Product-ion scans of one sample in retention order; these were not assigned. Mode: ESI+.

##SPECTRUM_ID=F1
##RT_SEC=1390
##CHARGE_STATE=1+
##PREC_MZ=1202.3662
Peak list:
429.408:36
809.833:60
835.949:45
869.651:57
901.893:24
907.191:30
918.884:33
950.131:40
951.114:18
993.706:22
1041.026:52
1077.222:18
1113.052:30
1114.983:39
1143.239:51
1144.809:60
1151.059:17
1164.878:20
1168.089:19
1175.433:32
1185.047:87
1186.008:100

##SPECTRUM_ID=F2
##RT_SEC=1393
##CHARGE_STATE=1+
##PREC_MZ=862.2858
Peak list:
207.024:6
237.002:100
281.013:3
311.057:15
340.962:3
355.015:10
371.032:10
385.087:7
429.037:5
445.053:7
459.088:7
533.095:4
587.303:4
607.096:5
678.669:3
681.082:3
755.158:3
781.546:4
782.577:3
802.583:54
803.553:29
811.663:3

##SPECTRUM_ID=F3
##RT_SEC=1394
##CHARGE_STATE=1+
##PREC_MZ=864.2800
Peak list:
163.060:2
207.069:3
223.064:3
237.079:100
238.080:27
239.076:22
311.098:5
528.313:2
680.619:2

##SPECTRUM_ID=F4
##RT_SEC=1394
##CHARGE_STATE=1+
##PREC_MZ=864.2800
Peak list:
207.040:7
237.051:100
237.989:28
239.088:27
310.978:11
312.102:8
313.187:7
355.095:6
357.067:5
371.037:9
372.128:5
373.001:8
385.063:5
387.144:4
445.087:5
447.164:5
461.232:4
533.113:4
609.155:6
803.608:4
804.547:16
805.648:18

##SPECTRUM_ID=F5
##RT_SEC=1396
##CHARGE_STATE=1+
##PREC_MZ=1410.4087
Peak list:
532.729:52
597.321:40
638.272:62
776.434:42
832.596:25
835.769:37
952.943:72
957.694:26
967.188:100
1077.129:25
1159.906:43
1235.137:30
1281.638:26
1292.745:38
1322.286:52
1326.145:58
1370.108:77
1373.863:28
1376.040:86
1376.785:48
1393.089:36
1394.150:73

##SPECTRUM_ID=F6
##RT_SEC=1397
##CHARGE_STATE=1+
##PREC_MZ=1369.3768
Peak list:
280.953:9
325.040:3
341.108:9
342.081:5
355.047:22
356.049:10
357.146:9
371.119:8
428.418:4
429.078:32
430.145:13
431.083:12
445.223:4
446.222:4
503.021:15
504.183:8
505.131:6
1318.869:12
1333.011:4
1333.860:23
1335.118:100
1337.222:3

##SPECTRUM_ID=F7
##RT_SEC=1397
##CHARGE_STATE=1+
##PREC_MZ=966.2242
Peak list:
147.066:41
149.045:68
207.033:12
221.084:79
225.043:20
239.095:16
266.999:6
281.051:25
299.061:12
311.295:9
326.966:6
341.018:14
355.070:8
359.029:6
400.985:21
415.037:8
460.952:37
475.003:9
534.970:52
594.937:63
608.989:9
668.956:100

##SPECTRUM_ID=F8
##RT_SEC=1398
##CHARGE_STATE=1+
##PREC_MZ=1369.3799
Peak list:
281.222:7
324.966:10
341.099:6
355.165:28
356.039:12
369.072:5
372.209:4
415.043:3
429.181:60
430.065:17
445.136:3
503.303:18
504.179:3
577.286:3
578.142:5
1022.313:3
1208.058:3
1250.141:3
1307.887:3
1332.310:15
1333.247:30
1334.171:100

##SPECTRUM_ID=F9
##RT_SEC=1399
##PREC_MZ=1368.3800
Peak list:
281.084:14
325.054:7
341.115:16
355.045:58
371.062:8
401.035:2
415.089:5
429.043:51
445.060:6
502.295:4
503.200:19
577.170:9
727.426:5
815.263:3
877.534:4
1083.452:6
1095.306:6
1315.809:6
1316.900:9
1330.621:5
1332.139:46
1333.307:100

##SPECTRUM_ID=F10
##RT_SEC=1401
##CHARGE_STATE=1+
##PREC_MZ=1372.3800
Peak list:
325.055:5
340.969:6
343.161:9
355.116:35
356.126:7
357.047:14
358.083:5
429.068:23
430.134:10
431.075:38
432.113:9
447.047:6
503.212:12
504.408:16
505.258:7
653.185:6
799.766:5
1321.438:5
1334.742:11
1336.344:60
1337.248:100
1354.060:6

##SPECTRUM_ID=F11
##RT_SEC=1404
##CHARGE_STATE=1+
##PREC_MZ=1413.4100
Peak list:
809.001:25
1046.902:41
1078.965:13
1124.472:15
1147.646:16
1268.259:63
1296.044:34
1297.687:36
1313.068:30
1324.505:82
1328.472:42
1335.784:9
1336.511:29
1350.008:100
1355.379:65
1357.813:21
1372.155:29
1373.725:61
1377.297:24
1378.066:25
1394.107:42
1395.057:26

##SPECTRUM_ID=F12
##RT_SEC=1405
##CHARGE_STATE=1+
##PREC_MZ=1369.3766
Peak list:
355.056:10
356.140:9
358.247:7
429.166:12
430.061:19
431.194:9
504.234:12
505.207:8
577.259:16
651.396:11
1023.873:12
1039.468:9
1051.824:8
1107.839:8
1253.664:10
1312.051:9
1320.135:6
1334.481:56
1336.102:100
1336.828:8
1345.059:8
1353.952:12

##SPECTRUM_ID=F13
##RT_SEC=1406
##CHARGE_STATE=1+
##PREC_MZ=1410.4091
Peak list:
792.719:50
1044.724:20
1050.737:15
1073.722:15
1129.000:24
1218.970:29
1236.592:15
1237.563:20
1250.031:17
1279.809:26
1296.931:60
1308.308:43
1324.011:73
1347.806:21
1355.061:47
1359.150:18
1361.396:44
1371.180:16
1373.648:16
1376.338:21
1393.724:100
1394.692:74

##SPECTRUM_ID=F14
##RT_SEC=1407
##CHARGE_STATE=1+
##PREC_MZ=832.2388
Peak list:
147.066:14
149.045:25
207.032:9
221.084:51
225.043:13
239.095:9
266.999:15
281.051:56
285.010:14
295.103:2
299.062:22
326.966:8
341.018:31
344.977:6
355.070:100
359.029:12
400.985:14
415.037:23
418.996:2
429.089:6

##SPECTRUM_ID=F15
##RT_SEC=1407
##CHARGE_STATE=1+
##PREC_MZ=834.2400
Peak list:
147.066:27
149.045:43
207.032:14
221.084:76
222.085:18
223.081:17
225.043:20
266.999:19
281.051:65
282.052:25
283.048:28
285.010:21
299.062:29
341.017:30
342.018:16
343.016:19
355.070:100
356.070:49
357.068:70
359.029:14
415.037:20
417.035:21

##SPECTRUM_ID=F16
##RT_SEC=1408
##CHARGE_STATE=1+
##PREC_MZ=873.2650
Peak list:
519.536:9
526.447:10
603.531:18
689.568:11
748.850:9
787.740:33
788.594:17
796.683:28
812.699:64
813.686:100
814.708:31
815.685:19
826.843:13
836.395:19
837.563:40
838.615:22
839.612:12
845.118:14
854.797:25
855.657:12
856.714:49
857.940:9

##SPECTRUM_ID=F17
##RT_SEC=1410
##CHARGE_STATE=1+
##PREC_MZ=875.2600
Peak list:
212.170:100
368.234:47
516.474:6
586.606:26
663.223:47
712.630:7
731.395:29
808.473:11
815.699:87
839.314:18
840.810:27
843.792:20
852.639:44

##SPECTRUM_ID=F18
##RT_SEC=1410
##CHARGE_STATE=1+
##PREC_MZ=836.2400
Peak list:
266.910:8
268.961:7
280.979:18
282.078:13
283.023:20
285.030:5
342.988:6
355.018:54
356.023:51
357.025:100
358.016:37
359.018:30
431.022:11
432.060:8
433.120:8
504.050:6
505.074:17
506.042:10
507.040:14
581.097:6
776.538:8
818.958:15

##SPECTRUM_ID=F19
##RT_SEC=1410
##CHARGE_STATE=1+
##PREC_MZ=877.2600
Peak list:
184.094:11
354.872:10
461.069:10
499.405:12
505.011:16
606.552:9
648.660:9
684.203:10
694.380:20
720.875:11
788.786:21
817.537:100
818.620:60
819.680:10
827.714:9
841.021:75
841.732:30
842.503:21
846.560:16
858.143:15
860.039:72
860.922:23

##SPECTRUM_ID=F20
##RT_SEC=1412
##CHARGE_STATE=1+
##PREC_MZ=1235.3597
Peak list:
281.058:11
282.227:8
341.002:19
343.071:8
355.030:32
356.071:15
357.119:12
429.109:32
430.045:10
431.096:25
503.213:28
504.092:10
505.140:12
577.442:11
827.656:10
880.402:6
1185.021:8
1186.341:62
1187.393:100
1200.782:12
1201.434:24
1218.897:14

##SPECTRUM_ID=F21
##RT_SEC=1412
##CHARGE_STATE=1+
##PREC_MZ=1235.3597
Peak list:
266.950:7
281.002:20
282.182:7
340.985:20
355.083:28
356.057:12
371.119:13
372.336:7
429.075:31
429.986:23
445.139:13
503.105:40
504.168:32
577.134:6
578.372:8
1167.812:10
1176.740:11
1177.821:6
1184.666:33
1185.649:62
1186.256:100
1200.032:27

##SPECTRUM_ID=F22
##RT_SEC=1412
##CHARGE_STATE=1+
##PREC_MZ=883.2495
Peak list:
462.662:5
490.461:11
492.410:26
551.560:5
552.427:11
563.513:5
612.462:12
613.706:7
754.454:4
794.348:6
816.979:5
823.642:49
824.732:50
825.654:12
826.671:27
846.636:5
847.927:22
848.560:100
849.294:7
851.661:6
865.729:21
866.681:17

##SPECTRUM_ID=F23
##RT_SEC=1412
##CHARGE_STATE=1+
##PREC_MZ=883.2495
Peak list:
99.088:36
184.074:58
191.086:29
232.286:28
331.814:25
396.826:25
429.958:25
464.340:100
622.399:35
699.643:40
735.792:32
765.616:44
771.018:25
824.656:59
834.800:32
836.282:29

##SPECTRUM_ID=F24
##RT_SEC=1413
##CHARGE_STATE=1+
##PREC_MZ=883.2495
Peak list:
409.197:5
464.523:8
524.415:8
535.359:7
544.531:6
662.506:5
699.736:8
700.723:5
762.527:5
822.486:32
823.796:100
824.735:84
825.721:44
826.663:9
837.772:5
844.902:6
845.917:8
846.887:21
852.708:8
861.137:9
864.681:31
865.849:27

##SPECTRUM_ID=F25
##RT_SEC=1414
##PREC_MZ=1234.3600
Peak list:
251.107:5
281.035:21
341.092:6
355.084:49
369.092:6
429.088:87
445.113:11
503.215:25
650.751:10
873.131:8
1046.857:8
1090.661:4
1158.590:6
1169.066:9
1174.816:9
1176.731:10
1183.256:13
1184.740:98
1185.343:100
1188.939:4
1198.063:5
1199.361:21

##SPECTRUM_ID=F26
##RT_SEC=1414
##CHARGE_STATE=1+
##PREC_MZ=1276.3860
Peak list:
683.180:50
850.908:47
856.696:20
865.476:23
891.097:16
953.375:31
1027.116:20
1067.660:38
1093.125:21
1115.228:22
1159.824:41
1161.192:26
1183.630:16
1217.591:59
1219.404:28
1224.949:25
1235.900:16
1236.726:23
1238.626:29
1241.915:16
1258.753:100
1264.441:56

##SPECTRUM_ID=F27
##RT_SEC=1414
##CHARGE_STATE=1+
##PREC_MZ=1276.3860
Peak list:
387.171:9
613.388:14
802.795:9
851.476:7
925.578:27
945.667:19
967.389:36
1021.554:8
1075.471:16
1099.130:13
1099.912:9
1114.083:6
1124.840:23
1136.506:12
1144.220:29
1188.099:100
1217.758:47
1222.838:19
1226.899:9
1228.459:17
1240.654:33
1258.839:42

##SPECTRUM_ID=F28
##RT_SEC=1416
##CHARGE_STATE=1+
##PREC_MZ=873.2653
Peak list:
503.298:14
542.164:22
577.724:21
616.585:28
651.577:15
683.640:13
711.684:31
717.736:18
783.669:16
788.170:16
796.575:100
797.811:57
805.490:14
812.981:95
814.570:24
817.843:18
826.780:14
837.784:14
844.792:29
854.757:44
855.972:20
856.798:27

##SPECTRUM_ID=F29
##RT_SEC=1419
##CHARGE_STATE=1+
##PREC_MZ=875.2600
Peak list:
309.231:7
506.403:6
542.357:35
579.551:7
587.381:30
601.430:29
615.556:9
736.720:10
750.601:42
795.669:100
798.700:10
815.642:13
816.597:51
824.325:9
825.765:34
831.676:7
839.291:18
842.864:6
845.503:13
856.450:9
857.716:30
858.586:16

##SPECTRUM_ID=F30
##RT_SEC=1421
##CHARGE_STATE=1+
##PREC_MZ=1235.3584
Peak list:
267.141:24
281.086:16
361.110:17
446.431:20
503.167:17
504.290:25
505.306:26
878.481:15
944.501:14
952.694:22
1026.049:15
1098.890:17
1118.010:42
1118.623:19
1120.178:22
1140.795:17
1151.674:19
1177.957:45
1187.241:100
1200.683:27
1201.650:15
1217.617:23

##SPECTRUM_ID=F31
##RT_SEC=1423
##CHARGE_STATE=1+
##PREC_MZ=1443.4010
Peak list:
297.268:4
324.968:6
326.030:3
327.055:4
341.105:17
355.091:30
356.144:4
357.157:7
369.014:3
371.128:6
429.139:31
430.140:11
431.018:9
445.142:4
503.109:29
504.251:8
505.070:8
1393.038:11
1405.813:5
1407.192:4
1408.162:40
1409.226:100

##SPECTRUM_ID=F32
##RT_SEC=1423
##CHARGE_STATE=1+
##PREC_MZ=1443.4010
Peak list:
324.930:6
326.061:5
326.999:3
341.025:23
354.991:43
356.153:12
371.078:9
416.001:4
429.001:47
430.097:16
445.046:12
446.042:4
503.015:35
504.042:23
1186.015:3
1389.184:3
1391.553:8
1392.364:5
1405.551:8
1406.841:44
1407.634:35
1408.249:100

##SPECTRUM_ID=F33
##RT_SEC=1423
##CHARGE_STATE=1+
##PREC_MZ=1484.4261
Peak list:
449.181:59
1286.877:74
1302.988:11
1344.338:28
1369.651:56
1395.798:54
1413.312:100
1433.789:89
1449.763:21

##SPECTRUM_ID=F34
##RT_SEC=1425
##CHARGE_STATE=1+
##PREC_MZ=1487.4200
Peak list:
417.305:32
769.531:25
1040.749:29
1118.429:75
1208.680:40
1234.887:7
1301.877:9
1310.949:73
1368.057:35
1372.006:49
1396.993:88
1398.838:57
1401.449:100
1420.782:12
1429.734:11
1433.280:17
1441.014:17
1449.929:30
1468.530:91
1470.211:39

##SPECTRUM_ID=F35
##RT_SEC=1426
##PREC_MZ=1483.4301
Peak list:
660.680:36
805.263:64
1176.787:48
1210.229:38
1261.909:28
1346.939:41
1356.642:100
1365.532:34
1366.958:75
1393.127:74
1418.835:25
1419.694:48
1422.736:17
1425.810:24
1430.039:75
1431.652:47
1449.224:59
1465.376:30

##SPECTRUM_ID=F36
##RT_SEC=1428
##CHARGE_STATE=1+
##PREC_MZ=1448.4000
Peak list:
121.972:73
166.014:82
176.977:71
264.288:74
284.735:79
298.852:93
480.492:84
569.023:73
674.107:83
686.811:100
864.472:77
1035.358:77
1057.568:85
1194.642:88

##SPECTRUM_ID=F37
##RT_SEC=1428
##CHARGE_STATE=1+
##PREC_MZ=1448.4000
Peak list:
356.031:23
357.055:19
430.331:19
431.098:16
1099.753:21
1397.017:24
1411.931:42
1412.956:100

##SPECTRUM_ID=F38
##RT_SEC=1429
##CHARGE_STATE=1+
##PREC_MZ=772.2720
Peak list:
147.066:21
149.045:32
167.055:2
207.033:29
209.012:4
221.084:100
225.043:38
239.095:18
281.051:42
295.103:24
299.062:17
341.018:2
355.070:10
369.122:10

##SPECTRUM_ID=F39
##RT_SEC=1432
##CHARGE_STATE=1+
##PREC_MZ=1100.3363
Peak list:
237.042:7
755.466:21
756.625:3
829.259:5
1049.443:3
1051.177:100
1051.800:2

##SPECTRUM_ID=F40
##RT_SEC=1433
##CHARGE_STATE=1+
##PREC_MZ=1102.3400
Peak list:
237.186:5
757.456:2
831.209:4
1044.687:3
1051.441:3
1052.596:27
1053.243:100

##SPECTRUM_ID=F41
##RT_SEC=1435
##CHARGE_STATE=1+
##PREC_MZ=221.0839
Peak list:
73.089:24
95.101:5
123.010:6
125.132:4
133.109:3
134.949:3
150.845:8
161.196:35
162.064:55
165.159:100
175.119:22
179.166:3
180.026:8
189.218:9
190.891:7
193.154:36
203.140:63
204.163:17
209.029:15

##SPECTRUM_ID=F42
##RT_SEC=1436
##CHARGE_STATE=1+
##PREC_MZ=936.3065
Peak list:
207.079:6
237.000:100
311.051:19
341.050:4
355.002:13
371.142:8
385.062:9
429.125:6
445.119:7
459.211:9
519.172:4
533.117:5
607.142:7
681.165:5
755.250:3
875.856:3
876.763:4
877.775:5
878.693:3
900.594:3
917.662:3
918.868:6

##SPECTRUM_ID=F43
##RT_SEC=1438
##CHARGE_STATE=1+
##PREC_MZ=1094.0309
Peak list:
341.412:5
465.414:8
650.928:18
651.561:33
652.679:8
737.363:5
747.747:9
748.999:36
749.649:38
750.570:7
777.423:6
1009.262:6
1022.079:7
1035.793:100
1036.689:17
1056.415:8
1063.624:6
1074.701:21
1075.855:24
1076.657:9
1077.906:6
1085.687:10

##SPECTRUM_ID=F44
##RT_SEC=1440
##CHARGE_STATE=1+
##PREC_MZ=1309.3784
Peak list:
281.158:33
326.082:6
341.174:15
355.129:62
356.053:16
357.208:19
371.213:7
429.178:54
430.091:10
431.126:22
503.081:28
503.973:12
504.952:20
846.637:6
1021.495:7
1119.894:6
1221.868:7
1245.396:8
1259.500:12
1260.760:82
1261.391:100
1275.180:24

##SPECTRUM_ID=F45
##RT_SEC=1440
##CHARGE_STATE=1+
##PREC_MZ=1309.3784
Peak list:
281.153:15
325.031:10
326.103:5
341.154:8
341.994:4
355.072:46
356.124:13
371.048:5
429.117:37
430.152:29
503.119:30
504.140:16
519.182:4
578.067:5
1021.463:4
1134.016:5
1221.303:4
1258.694:14
1259.698:33
1260.369:100
1274.275:38
1294.783:4

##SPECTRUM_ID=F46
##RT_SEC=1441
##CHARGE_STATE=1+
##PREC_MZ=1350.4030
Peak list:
649.342:40
721.285:19
901.773:37
925.868:47
952.270:26
1000.716:16
1013.019:16
1055.774:17
1164.873:20
1175.114:15
1189.033:16
1196.528:31
1233.908:25
1263.051:67
1276.470:33
1291.527:18
1292.942:30
1297.374:18
1302.112:23
1303.863:14
1308.984:18
1332.686:100

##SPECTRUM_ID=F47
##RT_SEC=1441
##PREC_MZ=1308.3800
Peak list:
281.274:12
324.943:7
340.952:13
355.093:51
371.084:6
429.094:49
503.025:27
577.125:7
1145.885:4
1189.887:6
1190.923:5
1191.953:12
1219.922:11
1220.891:4
1243.292:9
1247.872:6
1249.914:10
1257.649:16
1259.083:100
1271.813:4
1273.122:38
1289.933:4

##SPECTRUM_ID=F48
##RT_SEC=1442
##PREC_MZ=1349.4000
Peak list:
364.146:8
749.438:5
1066.217:22
1163.766:8
1166.379:7
1187.140:11
1215.008:6
1217.192:21
1233.902:22
1261.192:11
1263.862:29
1272.451:18
1289.166:40
1290.886:25
1293.902:14
1298.097:100
1303.892:32
1307.104:30
1319.184:32
1320.408:68
1332.144:16

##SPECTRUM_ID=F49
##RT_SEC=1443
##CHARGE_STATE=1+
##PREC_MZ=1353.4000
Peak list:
767.249:34
1020.406:38
1032.813:54
1040.943:48
1068.569:56
1145.975:21
1153.797:35
1177.763:53
1219.505:33
1237.724:72
1245.583:29
1248.801:34
1261.847:46
1293.391:46
1295.737:21
1298.416:100
1300.885:25
1302.868:54
1308.400:74
1316.475:34
1323.173:48
1336.148:26

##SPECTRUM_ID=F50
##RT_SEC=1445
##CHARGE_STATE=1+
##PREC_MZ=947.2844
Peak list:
425.333:14
624.183:8
815.736:6
822.910:7
852.617:21
862.836:7
863.447:11
872.603:13
888.626:42
889.677:75
891.108:10
894.843:13
897.762:62
901.897:6
903.836:8
909.158:18
911.669:100
912.679:8
914.521:13
929.061:19
929.746:22
937.829:15

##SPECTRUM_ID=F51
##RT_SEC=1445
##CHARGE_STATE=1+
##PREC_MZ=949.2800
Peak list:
530.412:6
531.434:27
650.560:13
651.451:26
809.635:13
823.876:6
837.877:8
844.471:36
863.755:27
864.794:25
869.644:16
888.749:21
889.696:62
890.824:100
891.773:38
898.763:6
899.735:11
904.040:13
911.595:45
912.792:54
913.745:62
931.843:29

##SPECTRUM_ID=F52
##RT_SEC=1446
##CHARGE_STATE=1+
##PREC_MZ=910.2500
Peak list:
267.002:5
268.955:5
281.013:9
282.051:5
283.086:9
340.987:14
342.051:14
342.974:22
344.013:7
344.982:6
355.056:32
356.054:24
357.008:41
358.031:13
359.074:13
429.084:42
430.092:46
431.033:100
432.054:53
433.038:42
505.129:6
893.038:12

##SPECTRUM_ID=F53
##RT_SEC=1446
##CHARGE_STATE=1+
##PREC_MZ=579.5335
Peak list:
123.090:3
125.100:1
137.077:3
151.138:2
165.171:2
179.231:1
221.180:2
239.206:16
249.258:3
267.224:12
297.295:1
323.397:1
579.526:100

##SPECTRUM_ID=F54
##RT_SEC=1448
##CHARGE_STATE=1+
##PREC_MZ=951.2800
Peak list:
431.010:21
433.451:39
603.602:21
604.683:27
639.680:22
700.863:22
822.448:17
838.979:26
854.884:20
890.747:100
891.593:72
892.521:34
893.640:73
900.715:45
911.788:84
912.508:96
913.690:66
914.713:95
917.109:47
921.655:28
923.700:19
932.589:55

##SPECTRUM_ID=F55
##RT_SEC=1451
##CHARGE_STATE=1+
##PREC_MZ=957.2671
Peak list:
310.379:4
548.635:6
779.038:4
837.679:100
838.676:84
839.773:36
841.061:13
842.105:5
868.130:6
896.477:6
897.610:19
898.520:13
899.479:6
900.571:4
910.796:22
911.728:29
918.611:5
921.540:11
935.436:5
938.747:41
939.775:22
940.638:4

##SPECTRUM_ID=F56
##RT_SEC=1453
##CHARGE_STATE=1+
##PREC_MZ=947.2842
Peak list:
631.613:20
649.580:21
690.693:8
785.055:15
808.623:10
822.643:10
840.825:9
852.607:22
861.626:9
873.478:9
886.868:11
887.726:22
888.635:29
889.776:45
897.620:10
903.892:16
910.663:17
911.778:100
920.032:8
928.855:56
930.138:14
930.770:26

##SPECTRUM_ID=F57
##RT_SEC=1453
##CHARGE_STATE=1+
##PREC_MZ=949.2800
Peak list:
565.547:14
579.184:24
623.465:29
650.470:32
705.556:22
790.704:23
809.748:16
864.713:11
888.615:45
889.784:29
890.604:63
891.526:25
897.631:24
898.607:30
899.569:18
910.623:14
911.732:77
912.615:42
913.728:100
919.032:12
921.541:16
930.779:42

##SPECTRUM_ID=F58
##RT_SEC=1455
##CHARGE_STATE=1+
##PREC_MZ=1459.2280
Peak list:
1026.968:2
1146.830:4
1160.770:6
1175.053:6
1233.960:6
1234.946:16
1247.941:7
1249.002:22
1262.375:4
1263.147:9
1322.785:44
1323.438:2
1335.175:4
1336.887:100
1352.061:5
1352.995:21
1410.920:41
1424.999:14
1426.189:3
1426.990:8
1443.094:9

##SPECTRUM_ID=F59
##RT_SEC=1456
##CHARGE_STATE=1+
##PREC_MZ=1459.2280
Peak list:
1145.206:2
1159.177:3
1160.008:7
1174.191:4
1232.942:2
1233.970:15
1246.970:7
1248.051:22
1262.048:8
1321.415:13
1322.092:31
1335.920:100
1336.683:2
1351.333:5
1352.127:13
1408.823:3
1409.959:38
1423.440:4
1424.067:9
1424.701:2
1426.017:9
1442.003:7

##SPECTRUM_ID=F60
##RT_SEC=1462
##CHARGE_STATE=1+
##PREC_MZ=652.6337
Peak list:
347.224:7
353.274:10
386.369:17
439.869:8
485.479:10
528.672:8
536.305:8
547.391:10
565.585:6
590.664:8
592.441:28
593.293:14
594.941:20
596.399:11
607.552:15
616.495:21
617.481:7
633.968:42
634.744:66
635.400:100
636.321:8
638.899:10

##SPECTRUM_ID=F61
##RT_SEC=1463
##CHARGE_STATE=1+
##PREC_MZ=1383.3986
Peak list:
341.131:4
341.950:4
343.068:4
355.061:34
356.120:11
357.110:9
371.047:6
429.056:34
430.100:19
431.063:12
445.079:5
503.062:11
504.107:10
505.150:9
577.105:4
578.584:5
1319.188:4
1333.389:12
1334.192:15
1335.250:100
1348.773:8
1349.544:17

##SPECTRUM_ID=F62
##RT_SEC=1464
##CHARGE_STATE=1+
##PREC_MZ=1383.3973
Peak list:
280.969:3
282.062:4
326.066:5
341.109:4
354.969:31
356.094:14
369.287:11
371.155:7
429.206:25
430.038:21
445.232:5
503.217:16
504.078:8
578.457:2
873.522:3
1317.285:4
1318.389:9
1331.472:4
1333.174:44
1334.214:100
1348.170:34
1356.119:3

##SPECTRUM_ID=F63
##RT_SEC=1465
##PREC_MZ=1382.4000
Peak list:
295.122:4
325.003:7
341.010:25
355.059:55
359.184:4
369.248:6
371.247:4
429.085:64
445.097:5
503.138:38
681.138:5
889.324:4
1095.074:11
1260.870:3
1266.801:4
1293.940:7
1294.850:5
1330.880:7
1332.174:33
1333.239:100
1347.231:23
1364.207:7

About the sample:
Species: Homo sapiens
Mass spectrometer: LTQ Velos ETD
Clinical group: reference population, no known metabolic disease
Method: LC-MS/MS lipidomics, positive mode
Material: cerebrospinal fluid
Project: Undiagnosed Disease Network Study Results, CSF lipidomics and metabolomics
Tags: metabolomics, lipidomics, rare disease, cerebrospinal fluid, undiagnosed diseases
